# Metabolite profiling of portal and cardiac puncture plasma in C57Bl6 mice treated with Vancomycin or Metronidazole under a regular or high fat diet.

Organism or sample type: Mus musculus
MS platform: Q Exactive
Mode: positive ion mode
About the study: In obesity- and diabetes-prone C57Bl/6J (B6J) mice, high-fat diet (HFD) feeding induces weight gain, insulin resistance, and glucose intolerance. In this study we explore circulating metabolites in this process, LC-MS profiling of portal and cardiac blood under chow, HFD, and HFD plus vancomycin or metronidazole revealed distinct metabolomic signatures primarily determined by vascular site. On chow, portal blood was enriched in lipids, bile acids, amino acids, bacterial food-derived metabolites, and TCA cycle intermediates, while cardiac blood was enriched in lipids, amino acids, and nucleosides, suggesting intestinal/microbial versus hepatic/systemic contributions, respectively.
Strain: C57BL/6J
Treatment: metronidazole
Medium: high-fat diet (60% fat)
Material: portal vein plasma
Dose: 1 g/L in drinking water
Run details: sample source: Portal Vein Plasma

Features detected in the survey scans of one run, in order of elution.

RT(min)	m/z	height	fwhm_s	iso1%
8.89	143.996	3.0e6	14	-
8.89	84.959	2.3e6	5	-
8.89	184.093	1.6e6	3	-
8.89	122.546	4.9e5	8	-
8.89	171.004	2.6e5	14	-
8.90	163.109	1.6e6	4	-
8.90	200.067	4.3e5	3	-
8.91	193.973	5.1e5	14	-
8.91	129.978	4.1e5	9	-
8.91	145.169	3.0e5	175	-
8.91	628.377	1.7e6	8	69
8.91	248.147	1.4e6	5	13
8.91	214.916	2.6e5	7	-
8.91	296.968	3.1e5	9	-
8.91	232.927	2.7e5	7	-
8.91	170.957	2.4e5	6	-
8.92	141.065	1.3e6	5	-
8.92	152.946	7.4e5	12	-
8.92	99.531	3.6e5	7	-
8.92	288.201	2.9e5	6	-
8.92	126.989	5.2e5	10	-
8.92	629.380	4.1e5	8	-
8.92	142.026	3.9e5	12	-
8.92	430.299	3.3e5	4	-
8.93	111.038	1.0e6	7	-
8.93	102.033	8.4e5	6	13
8.94	162.106	1.3e6	2	-
8.95	243.181	7.3e5	4	-
8.95	185.022	1.4e6	13	-
8.96	176.164	7.6e5	4	10
8.96	102.033	3.7e5	3	-
8.97	102.127	2.1e6	5	-
8.97	208.038	1.1e6	14	-
8.97	104.106	8.8e5	2	-
8.98	341.288	6.7e5	4	20
9.00	173.077	3.7e5	18	9
9.00	606.867	2.6e5	9	15
9.04	651.394	4.2e5	5	-
9.04	650.390	1.3e6	10	68
9.05	118.081	2.0e6	2	-
9.06	156.041	1.8e6	7	6
9.06	84.959	1.2e6	5	-
9.07	102.033	3.2e5	4	-
9.07	273.119	5.3e5	4	10
9.09	294.211	8.9e5	4	16
9.13	141.113	5.4e5	2	-
9.13	260.195	2.3e5	4	14
9.14	84.959	8.2e5	2	-
9.14	100.075	2.5e5	97	-
9.15	159.123	2.9e6	3	7
9.15	161.139	1.6e6	1	-
9.15	672.404	1.0e6	9	62
9.16	278.217	6.0e5	4	14
9.17	119.089	1.2e6	2	-
9.18	673.405	2.6e5	9	15
9.18	157.169	1.6e6	3	10
9.19	214.084	2.2e5	6	-
9.21	195.122	6.9e5	459	-
9.21	229.117	4.7e5	6	12
9.23	175.118	3.2e6	1	-
9.23	102.127	2.0e6	3	-
9.24	174.134	4.6e5	4	9
9.25	274.185	5.1e5	4	13
9.25	241.029	7.1e5	6	7
9.25	140.606	1.2e6	4	-
9.25	95.060	4.6e5	2	-
9.25	104.106	4.6e5	7	-
9.25	110.581	3.2e5	4	-
9.27	279.202	1.0e6	3	-
9.27	292.196	2.2e6	6	-
9.27	140.603	2.7e5	3	-
9.28	167.012	2.9e6	1	-
9.28	694.917	5.1e5	9	52
9.29	468.956	2.4e5	7	86
9.29	116.070	2.3e5	3	-
9.29	102.127	2.0e6	3	-
9.29	349.228	1.8e6	3	11
9.29	197.100	1.2e6	4	-
9.29	176.115	1.1e6	4	6
9.29	694.415	7.4e5	9	36
9.29	130.097	4.6e5	4	-
9.29	293.199	2.8e5	6	-
9.29	371.210	2.6e5	3	23
9.30	287.140	1.8e6	4	16
9.32	189.134	5.6e5	4	8
9.32	175.111	3.4e5	1	-
9.33	102.127	2.0e6	1	-
9.35	260.195	2.6e5	6	15
9.36	110.071	5.5e5	7	7
9.37	104.106	4.0e5	3	-
9.37	102.127	1.9e6	3	-
9.38	148.042	4.9e5	5	7
9.39	102.127	2.0e6	4	-
9.39	716.429	4.8e5	9	30
9.39	672.905	2.3e5	10	-
9.40	178.058	1.4e6	6	-
9.40	483.632	4.0e5	8	-
9.41	89.107	3.8e5	1	-
9.42	115.086	1.9e6	3	5
9.42	716.930	3.5e5	8	15
9.42	483.966	2.9e5	9	51
9.43	118.086	1.6e6	5	-
9.43	155.078	7.8e5	3	-
9.43	134.100	7.3e5	3	2
9.43	212.102	3.2e5	5	-
9.43	70.065	2.6e5	2	-
9.46	102.127	1.9e6	4	-
9.46	89.107	1.2e6	4	5
9.46	72.080	8.1e5	3	6
9.46	84.959	3.6e5	11	-
9.48	115.086	1.1e6	1	-
9.49	189.134	3.3e6	3	7
9.49	132.076	6.1e5	2	-
9.49	104.106	3.7e5	30	-
9.49	276.164	3.2e5	4	10
9.49	221.148	3.0e5	3	11
9.50	115.086	1.1e6	3	-
9.51	125.986	1.9e6	8	-
9.52	84.080	2.7e6	2	-
9.52	262.149	1.3e6	5	12
9.52	185.068	5.3e5	5	-
9.52	131.089	2.7e6	4	4
9.53	191.076	7.2e5	4	5
9.53	246.179	6.2e5	3	14
9.53	84.080	2.5e6	2	5
9.53	129.101	2.4e6	4	7
9.54	148.109	1.3e6	4	-
9.54	293.216	2.9e5	3	8
9.54	171.148	6.6e5	37	-
9.54	231.064	5.6e5	5	-
9.54	498.307	5.6e5	9	74
9.55	132.076	6.9e5	6	-
9.55	102.127	1.9e6	8	-
9.55	118.086	1.0e6	1	-
9.55	738.442	3.3e5	6	-
9.56	204.133	9.6e5	7	11
9.56	170.091	6.7e5	6	9
9.56	135.101	2.9e5	45	-
9.56	226.115	4.0e5	4	-
9.57	118.086	9.4e5	4	-
9.57	126.102	6.0e5	1	-
9.58	217.153	2.8e5	3	7
9.59	203.138	2.3e5	3	-
9.60	125.986	2.0e6	6	3
9.60	246.154	1.8e6	3	10
9.60	167.012	1.7e6	2	-
9.62	188.127	1.3e6	14	-
9.64	163.132	7.0e5	182	-
9.64	127.105	2.2e6	2	2
9.64	109.075	1.2e6	4	6
9.64	122.071	3.8e5	1	-
9.64	84.959	3.6e5	7	-
9.64	127.099	3.4e5	4	-
9.65	191.138	2.5e5	5	-
9.65	81.017	2.6e5	3	-
9.67	127.105	1.3e6	1	3
9.68	144.101	6.0e5	4	9
9.68	102.127	1.8e6	1	-
9.68	167.012	1.6e6	1	-
9.68	127.105	9.6e5	2	-
9.68	512.982	4.6e5	9	85
9.68	122.071	9.9e5	4	6
9.70	125.986	1.5e6	10	-
9.71	102.127	1.9e6	2	-
9.71	167.012	1.6e6	2	-
9.72	118.086	4.8e5	3	-
9.75	102.127	1.8e6	6	-
9.75	167.012	1.5e6	7	-
9.78	527.658	3.7e5	9	-
9.78	84.959	2.7e5	7	-
9.78	174.159	5.2e5	5	8
9.78	498.307	2.3e5	11	-
9.81	118.086	4.2e5	1	-
9.81	435.110	3.3e5	3	20
9.81	527.992	3.3e5	8	-
9.81	413.128	4.4e5	4	17
9.83	139.122	3.2e5	35	-
9.84	182.984	3.9e5	1	-
9.86	171.148	7.4e5	3	-
9.87	125.986	1.4e6	3	-
9.87	171.148	8.8e5	34	-
9.87	240.179	2.8e5	441	-
9.88	126.102	2.4e5	10	-
9.89	167.012	1.3e6	4	-
9.89	118.086	3.7e5	3	-
9.89	84.959	2.6e5	14	-
9.89	81.017	2.6e5	13	-
9.91	170.091	1.0e6	1	-
9.91	125.986	1.3e6	1	-
9.92	118.086	3.5e5	4	-
9.92	81.017	2.7e5	2	-
9.93	102.127	1.9e6	23	-
9.93	227.112	9.5e5	5	10
9.93	542.333	2.8e5	10	77
9.94	170.091	3.2e6	2	-
9.95	241.153	1.1e6	10	13
9.95	373.217	2.6e5	6	17
9.98	170.091	3.4e6	2	-
10.02	125.986	1.2e6	2	-
10.04	118.086	3.0e5	2	-
10.05	125.986	1.1e6	1	-
10.07	125.986	1.2e6	11	-
10.08	167.012	1.1e6	3	-
10.08	118.086	3.0e5	3	-
10.11	161.128	4.7e5	5	8
10.14	81.017	2.3e5	1	-
10.15	118.086	2.8e5	6	-
10.17	81.017	2.4e5	2	-
10.17	357.211	3.0e5	6	19
10.20	167.012	1.1e6	8	-
10.20	81.017	2.4e5	1	-
10.22	355.152	4.2e5	7	18
10.22	173.077	3.3e5	40	9
10.26	125.986	1.0e6	2	-
10.29	118.086	2.7e5	11	-
10.30	125.986	1.1e6	3	-
10.30	143.154	3.9e5	25	-
10.31	188.115	4.2e5	4	20
10.33	125.986	1.0e6	1	-
10.37	175.143	3.5e6	4	9
10.38	113.107	3.5e5	6	8
10.41	102.127	1.7e6	8	-
10.41	171.185	6.2e5	57	-
10.42	167.012	1.1e6	13	-
10.42	125.986	1.0e6	7	-
10.42	139.122	2.5e5	48	-
10.44	81.017	2.4e5	6	-
10.53	118.086	2.6e5	32	-
10.53	102.127	1.7e6	3	-
10.55	102.127	1.6e6	4	-
10.59	125.986	1.0e6	11	-
10.59	281.093	9.3e5	4	16
10.59	104.106	7.0e5	5	-
10.60	537.192	1.9e6	3	17
10.60	296.064	9.7e5	4	-
10.62	241.128	3.4e6	4	11
10.62	102.127	1.7e6	3	-
10.62	121.068	6.5e5	3	-
10.62	81.017	2.4e5	13	-
10.63	104.106	5.9e5	2	7
10.63	143.154	3.8e5	10	-
10.63	167.012	1.0e6	11	-
10.66	171.148	5.9e5	15	-
10.66	260.195	3.0e5	4	14
10.66	135.101	2.4e5	51	-
10.68	125.986	9.1e5	3	-
10.68	167.012	9.0e5	4	-
10.69	102.127	1.7e6	7	-
10.73	125.986	8.7e5	1	-
10.74	167.012	8.7e5	3	-
10.78	102.127	1.6e6	2	-
10.79	81.017	2.4e5	5	-
10.80	167.012	8.7e5	3	-
10.82	102.127	1.6e6	2	-
10.84	167.012	8.4e5	3	-
10.87	102.127	1.6e6	3	-
10.88	125.986	8.9e5	5	-
10.88	167.012	8.9e5	1	-
10.90	167.012	8.2e5	1	-
10.92	102.127	1.5e6	2	-
10.92	123.593	6.7e5	2	-
10.92	246.179	2.7e6	5	12
10.94	167.012	8.6e5	1	-
10.94	125.985	8.5e5	2	-
10.94	102.127	1.5e6	1	-
10.95	167.012	8.2e5	1	-
10.95	75.099	4.3e5	2	-
10.97	102.127	1.6e6	3	-
10.97	125.986	8.7e5	7	-
10.97	171.148	5.6e5	20	-
10.97	205.154	5.2e5	5	11
10.99	81.017	2.2e5	38	-
11.01	102.127	1.5e6	1	-
11.04	102.127	1.5e6	2	-
11.08	484.273	2.2e5	6	28
11.09	242.640	2.6e6	6	22
11.09	102.127	1.6e6	3	-
11.09	125.985	8.6e5	2	-
11.10	171.148	5.7e5	37	-
11.13	102.127	1.6e6	3	-
11.13	125.985	8.4e5	2	-
11.15	125.986	8.5e5	2	-
11.15	298.185	2.8e5	9	13
11.16	102.127	1.6e6	4	-
11.22	102.127	1.6e6	2	-
11.23	167.012	8.9e5	26	-
11.23	139.122	2.3e5	20	-
11.24	125.985	8.6e5	5	-
11.26	129.101	6.2e5	6	8
11.27	75.099	4.4e5	5	-
11.28	125.985	8.3e5	3	-
11.29	102.127	1.6e6	4	-
11.29	75.099	4.2e5	2	-
11.32	143.153	3.9e5	53	-
11.32	102.127	1.6e6	1	-
11.34	125.985	8.8e5	3	-
11.34	130.086	3.9e5	6	6
11.34	214.646	6.0e5	5	23
11.36	171.185	5.5e5	194	-
11.36	125.985	8.9e5	2	-
11.36	135.101	2.5e5	47	-
11.38	102.127	1.6e6	4	-
11.40	125.986	8.8e5	2	-
11.40	75.099	4.7e5	1	1
11.44	102.127	1.5e6	3	-
11.44	75.099	4.6e5	8	-
11.44	147.168	3.2e5	106	-
11.50	102.127	1.5e6	2	-
11.51	358.250	2.2e5	5	14
11.52	357.247	1.2e6	5	-
11.53	179.127	3.0e6	6	19
11.54	102.127	1.5e6	3	-
11.56	125.986	8.2e5	3	-
11.56	144.981	3.3e5	305	-
11.57	167.012	8.0e5	4	-
11.58	102.127	1.5e6	2	-
11.60	143.153	3.3e5	2	-
11.63	102.127	1.5e6	5	-
11.63	75.099	4.6e5	5	-
11.64	125.986	8.2e5	7	-
11.66	167.012	8.2e5	5	-
11.66	171.148	5.2e5	3	-
11.69	102.127	1.5e6	2	-
11.74	125.985	8.1e5	1	-
11.75	75.099	4.2e5	2	-
11.77	125.985	8.3e5	3	-
11.77	102.127	1.5e6	5	-
11.77	369.247	2.8e5	6	23
11.78	185.127	1.2e6	4	19
11.78	167.012	7.8e5	3	-
11.78	143.153	3.6e5	12	-
11.83	102.127	1.4e6	3	-
11.84	167.012	7.6e5	2	-
11.87	167.012	7.2e5	1	-
11.88	167.012	7.8e5	3	-
11.88	143.154	3.4e5	23	-
11.89	102.127	1.5e6	2	-
11.90	75.099	4.1e5	3	2
11.90	135.101	2.3e5	26	-
11.97	102.127	1.4e6	5	-
11.98	167.012	8.0e5	4	-
11.99	75.099	4.5e5	2	-
12.00	167.012	7.2e5	1	-
12.00	125.986	8.0e5	2	-
12.00	171.148	5.6e5	40	-
12.01	167.012	7.4e5	1	-
12.04	167.012	6.8e5	3	-
12.10	102.127	1.4e6	4	-
12.16	102.127	1.5e6	4	-
12.18	125.986	8.1e5	14	-
12.22	75.099	3.6e5	4	-
12.23	102.127	1.5e6	4	-
12.23	167.012	7.7e5	8	-
12.23	143.153	3.0e5	3	-
12.29	167.012	7.4e5	15	-
12.29	125.986	7.9e5	4	-
12.33	75.099	4.3e5	2	-
12.36	102.127	1.3e6	1	-
12.38	79.021	3.5e6	2	-
12.41	125.986	7.7e5	11	-
12.49	79.021	3.4e6	1	-
12.50	102.127	1.4e6	7	-
12.51	143.153	3.2e5	43	-
12.51	135.101	2.4e5	30	-
12.56	79.021	3.3e6	1	-
12.56	125.986	7.2e5	4	-
12.58	79.021	3.3e6	2	-
12.62	102.127	1.3e6	3	-
12.63	102.127	1.3e6	1	-
12.65	125.985	7.5e5	3	-
12.67	171.148	5.3e5	43	-
12.68	79.021	3.5e6	2	-
12.68	125.985	7.3e5	2	-
12.68	167.012	6.9e5	3	-
12.72	125.986	7.5e5	5	-
12.76	79.021	3.1e6	2	-
12.76	102.127	1.3e6	5	-
12.77	167.012	7.3e5	6	-
12.80	75.100	3.8e5	2	-
12.81	125.985	7.2e5	2	-
12.82	167.012	6.6e5	1	-
12.83	125.985	6.6e5	1	-
12.83	167.012	6.3e5	1	-
12.85	75.099	3.6e5	1	-
12.86	167.012	6.7e5	1	-
12.88	79.021	3.5e6	2	-
12.88	102.127	1.3e6	5	-
12.89	279.684	7.0e5	5	26
12.89	167.012	6.5e5	6	-
12.91	102.127	1.3e6	2	-
12.91	125.985	6.8e5	1	-
12.94	75.099	3.7e5	1	-
12.96	135.101	2.4e5	17	-
12.96	79.021	3.4e6	2	-
12.96	125.985	7.3e5	3	-
12.97	167.012	6.4e5	1	-
12.98	125.986	6.8e5	2	-
13.01	125.986	6.8e5	1	-
13.01	167.012	7.0e5	5	-
13.02	79.021	3.4e6	2	-
